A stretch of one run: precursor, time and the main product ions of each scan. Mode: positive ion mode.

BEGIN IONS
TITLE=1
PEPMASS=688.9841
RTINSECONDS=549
551.5023 999
549.4896 294
552.5090 201
233.1818 194
577.5211 174
550.4905 148
175.1334 117
117.0894 100
381.2917 88
206.1434 85
160.0312 72
186.1267 72
291.2151 72
118.0997 70
END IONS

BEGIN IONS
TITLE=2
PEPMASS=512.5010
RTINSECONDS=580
512.5023 999
256.2601 561
283.2653 323
274.2394 292
104.0056 261
68.0383 254
284.8113 254
133.0837 230
199.1977 230
187.0711 219
242.8675 219
311.2893 215
240.1520 211
226.2588 204
END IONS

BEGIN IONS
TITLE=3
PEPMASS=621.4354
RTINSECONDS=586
351.3020 999
619.3722 675
115.0906 670
607.5369 484
233.1766 449
369.3098 431
157.1207 413
140.0696 377
618.4810 315
286.8111 311
133.0931 306
572.5301 306
284.8075 284
333.2923 275
END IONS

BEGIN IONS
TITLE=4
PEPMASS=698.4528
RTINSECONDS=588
698.4553 999
120.9641 460
87.0444 427
200.1236 343
417.2453 289
696.4499 250
229.1508 232
190.9054 226
121.0690 217
262.1686 217
275.1523 217
148.9946 199
101.0968 196
90.9739 187
END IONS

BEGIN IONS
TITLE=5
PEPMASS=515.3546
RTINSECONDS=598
515.3547 999
176.0634 297
283.2663 263
336.8071 234
512.5049 229
513.5128 213
145.8594 180
148.0354 177
182.9024 174
285.8050 172
275.1263 159
318.7842 154
268.8188 143
259.0465 138
END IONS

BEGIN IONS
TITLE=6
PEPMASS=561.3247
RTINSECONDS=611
559.3772 999
559.5165 674
561.3217 548
184.8863 233
88.0513 185
537.3473 185
515.3250 183
559.4735 180
558.4625 175
551.4053 168
90.9797 163
217.9112 160
354.9506 160
421.3365 158
END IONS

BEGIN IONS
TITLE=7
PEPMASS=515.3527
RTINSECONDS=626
515.3563 999
513.4042 218
256.2629 177
132.1018 153
284.2659 151
487.3605 147
133.0425 141
469.3143 137
122.0684 135
479.4148 133
357.1443 130
412.1159 130
179.0217 128
429.2973 128
END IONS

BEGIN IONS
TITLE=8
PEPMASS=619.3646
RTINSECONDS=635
619.3679 999
507.3586 201
560.5097 189
311.2928 171
184.8887 159
470.3524 159
338.3367 156
137.0739 154
176.0632 154
282.2907 154
617.5664 154
427.0433 151
440.1108 148
284.8113 146
END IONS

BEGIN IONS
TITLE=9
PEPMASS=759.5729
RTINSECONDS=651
759.5740 999
200.1192 224
186.1289 221
216.9232 213
756.9768 197
727.4727 192
175.1333 184
226.9536 178
510.8306 175
127.0379 173
253.0667 173
263.1802 170
757.5701 170
296.1852 167
END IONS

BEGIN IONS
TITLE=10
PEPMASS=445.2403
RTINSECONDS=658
445.2381 999
399.2399 610
341.1885 305
176.0656 266
443.2915 215
191.0755 201
301.1491 196
187.1390 185
442.3028 165
343.2000 162
371.1989 160
299.0450 151
379.0107 151
149.0186 145
END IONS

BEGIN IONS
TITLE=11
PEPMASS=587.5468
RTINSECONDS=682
587.5439 999
341.1981 128
460.3303 115
584.4151 110
175.0330 109
233.1185 107
541.5104 102
352.0157 101
331.2146 99
135.0009 98
162.0476 96
448.9623 96
525.0488 96
252.8694 93
END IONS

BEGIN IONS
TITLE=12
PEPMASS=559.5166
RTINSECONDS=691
559.5166 999
226.9510 259
176.0688 188
515.3254 174
162.0487 141
189.9536 126
252.9585 124
259.1327 124
216.9227 121
122.0774 118
356.1575 114
481.5333 112
175.0395 107
557.4857 106
END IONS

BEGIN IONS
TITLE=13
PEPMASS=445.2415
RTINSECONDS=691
445.2429 999
341.1966 210
130.9075 172
149.0820 137
176.0633 135
311.3142 120
347.3031 120
149.0529 118
137.0764 114
295.1873 112
443.3346 112
342.2042 109
110.0370 107
59.0905 105
END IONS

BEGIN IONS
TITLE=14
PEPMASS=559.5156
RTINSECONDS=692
559.5155 999
90.9748 183
162.0508 163
515.3261 154
140.0717 116
555.8908 107
162.0265 105
478.8237 105
216.9188 98
168.0404 96
516.3192 95
499.3730 94
150.9792 89
107.0876 86
END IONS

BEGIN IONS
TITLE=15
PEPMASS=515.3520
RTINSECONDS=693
515.3499 999
283.2623 177
123.1141 175
256.2667 143
218.9331 130
176.0654 110
205.0424 105
177.1120 102
513.5185 102
370.9926 97
245.0381 96
274.2703 94
311.3036 92
330.0009 91
END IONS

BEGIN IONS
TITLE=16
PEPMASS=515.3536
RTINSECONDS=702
515.3546 999
176.0665 229
256.2658 187
399.2403 151
175.0352 142
513.4029 142
257.2640 140
85.0442 130
172.8547 126
175.9734 119
120.0019 115
283.2649 113
244.9729 108
255.9743 108
END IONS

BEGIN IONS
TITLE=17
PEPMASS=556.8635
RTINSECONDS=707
226.9507 999
554.3964 810
362.9210 702
216.9271 675
87.0508 576
198.9603 558
242.8501 558
398.9756 558
107.9847 549
553.4594 549
347.9567 540
422.8818 540
553.8403 540
547.6046 531
END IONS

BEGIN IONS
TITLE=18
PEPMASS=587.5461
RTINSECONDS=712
587.5466 999
90.9742 265
216.9189 254
585.5220 242
176.0653 219
218.9212 158
585.5563 158
391.1418 156
303.8387 149
333.0150 140
354.9720 137
118.9693 135
252.8725 130
315.0883 130
END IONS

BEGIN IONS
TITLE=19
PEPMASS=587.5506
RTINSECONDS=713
587.5491 999
216.9205 245
226.9546 186
311.3000 106
158.9600 104
199.1277 104
209.8956 104
382.9571 104
585.5700 104
357.1408 99
217.9257 96
182.8993 93
278.1280 88
382.0357 86
END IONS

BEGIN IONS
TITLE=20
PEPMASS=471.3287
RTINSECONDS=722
471.3307 999
216.9620 119
385.0152 115
405.1975 113
255.0915 111
257.7974 107
469.3925 106
438.3835 104
118.9309 102
218.0732 102
177.0516 100
270.9747 100
227.0708 98
434.3347 98
END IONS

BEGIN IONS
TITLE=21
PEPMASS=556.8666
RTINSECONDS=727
216.9232 999
553.8455 870
554.3466 521
226.9521 449
555.3346 445
320.9641 325
96.0527 315
243.0140 315
141.1629 301
158.9632 301
298.9775 301
172.0354 291
256.9650 291
219.9324 277
END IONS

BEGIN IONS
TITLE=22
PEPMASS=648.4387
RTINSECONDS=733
648.4362 999
312.0356 623
226.9527 615
157.1043 607
215.1316 607
214.1675 599
270.9813 576
311.0157 527
135.0054 511
646.4311 511
232.8998 495
288.9117 495
469.3260 495
173.1502 479
END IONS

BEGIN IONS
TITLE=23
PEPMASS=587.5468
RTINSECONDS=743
587.5443 999
158.9664 90
585.5621 90
459.3175 78
214.0396 75
322.9671 72
411.2562 72
475.3098 67
453.9038 65
189.1620 64
184.8911 63
278.8606 63
539.3797 63
257.2632 61
END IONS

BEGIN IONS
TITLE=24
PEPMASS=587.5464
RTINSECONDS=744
587.5485 999
226.9502 163
585.6465 139
216.9193 115
218.9332 115
343.2320 113
300.8181 108
158.9641 106
252.8823 106
148.9289 104
176.0652 104
107.9656 102
335.0392 102
398.9854 102
END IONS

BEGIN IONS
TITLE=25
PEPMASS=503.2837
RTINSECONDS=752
503.2795 999
501.3424 214
176.0699 189
458.2846 174
501.4178 168
252.8851 153
256.9043 145
128.9567 129
283.2677 129
413.3127 126
210.0488 122
478.8333 120
184.9839 116
135.0038 110
END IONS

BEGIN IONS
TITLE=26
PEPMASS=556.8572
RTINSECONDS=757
158.9627 999
226.9462 964
350.9417 850
553.8655 824
216.9182 683
515.3090 666
411.7919 631
486.3503 596
176.0715 579
218.9267 579
80.9475 570
202.9886 561
357.2147 543
214.0422 526
END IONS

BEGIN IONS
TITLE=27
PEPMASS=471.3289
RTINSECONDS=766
471.3309 999
176.0671 226
151.0769 161
80.9463 157
135.0112 150
231.0270 138
361.1994 136
427.2954 131
469.1821 127
160.0314 122
186.9793 122
427.2625 122
279.2007 120
315.7889 115
END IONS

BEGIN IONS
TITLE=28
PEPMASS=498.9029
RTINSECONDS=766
226.9520 999
162.0532 212
362.9211 166
158.9638 161
227.9552 126
496.8391 126
478.3203 119
149.1479 117
243.9435 117
90.9757 114
287.1588 114
97.8790 112
175.0398 112
252.8706 105
END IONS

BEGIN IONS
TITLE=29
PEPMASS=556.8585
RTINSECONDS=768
218.9226 999
158.9663 764
168.9975 752
177.1117 740
352.0831 740
254.9793 705
457.2776 694
553.3665 681
519.2438 670
247.0833 658
553.5676 658
554.5643 658
218.0722 646
555.0700 646
END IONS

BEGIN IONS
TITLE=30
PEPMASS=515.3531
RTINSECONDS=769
515.3493 999
256.2607 243
175.0300 236
176.0650 233
177.0662 196
124.1125 181
367.3815 174
107.0069 160
133.0834 158
184.9854 153
283.0901 148
479.2392 148
143.0631 146
513.4043 146
END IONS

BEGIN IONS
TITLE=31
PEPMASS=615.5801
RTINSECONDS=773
615.5831 999
176.0688 192
388.9802 124
185.8880 109
116.0906 105
501.2975 104
405.9618 102
355.8130 100
613.5560 100
198.0944 97
413.2155 95
594.3979 95
162.0318 94
227.9581 92
END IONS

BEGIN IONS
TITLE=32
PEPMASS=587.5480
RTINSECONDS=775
587.5467 999
216.9223 257
90.9793 228
135.0020 150
135.0934 130
148.9362 127
519.2803 127
176.0687 116
311.8297 109
555.3701 105
80.9460 103
226.9491 100
553.3060 100
133.9797 98
END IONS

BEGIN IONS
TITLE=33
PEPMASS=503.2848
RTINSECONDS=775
503.2807 999
176.0694 284
457.2795 254
94.0714 192
216.9172 187
372.9591 182
149.0187 177
134.0235 156
339.9768 154
90.9757 151
184.8833 138
81.9435 133
132.9898 131
367.2265 131
END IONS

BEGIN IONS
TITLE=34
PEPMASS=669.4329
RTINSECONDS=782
226.9572 999
669.4265 482
667.4461 346
362.9234 290
662.4300 245
667.7851 225
667.1113 210
247.8281 207
313.6892 207
89.9379 204
244.1646 201
500.9988 198
157.1098 195
313.2113 195
END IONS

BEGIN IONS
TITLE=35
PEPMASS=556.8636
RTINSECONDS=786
226.9516 999
282.9770 553
515.3353 530
216.9232 522
175.0313 515
554.3656 507
87.0427 469
140.0698 469
184.8895 454
553.8629 454
158.0210 447
133.0867 424
290.9444 424
218.9283 409
END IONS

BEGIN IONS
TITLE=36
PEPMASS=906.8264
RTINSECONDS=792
226.9515 999
430.9166 534
362.9261 505
566.8864 269
498.9005 210
295.8885 182
294.9356 175
396.2677 175
634.8629 172
354.9116 170
200.9559 168
497.7169 168
497.1228 165
106.9665 156
END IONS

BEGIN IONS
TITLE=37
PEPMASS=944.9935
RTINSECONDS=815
742.8224 999
944.9899 862
725.5002 838
706.2888 677
769.4481 588
941.5221 588
101.1087 580
740.4891 572
754.4787 564
684.7681 475
761.8298 475
260.9691 459
904.0593 459
309.9648 443
END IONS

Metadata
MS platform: maXis
Run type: blank
Project: CF Strains Todd Hewitt Agar
Keywords: Cystic fibrosis, bacterial isolates
Accession: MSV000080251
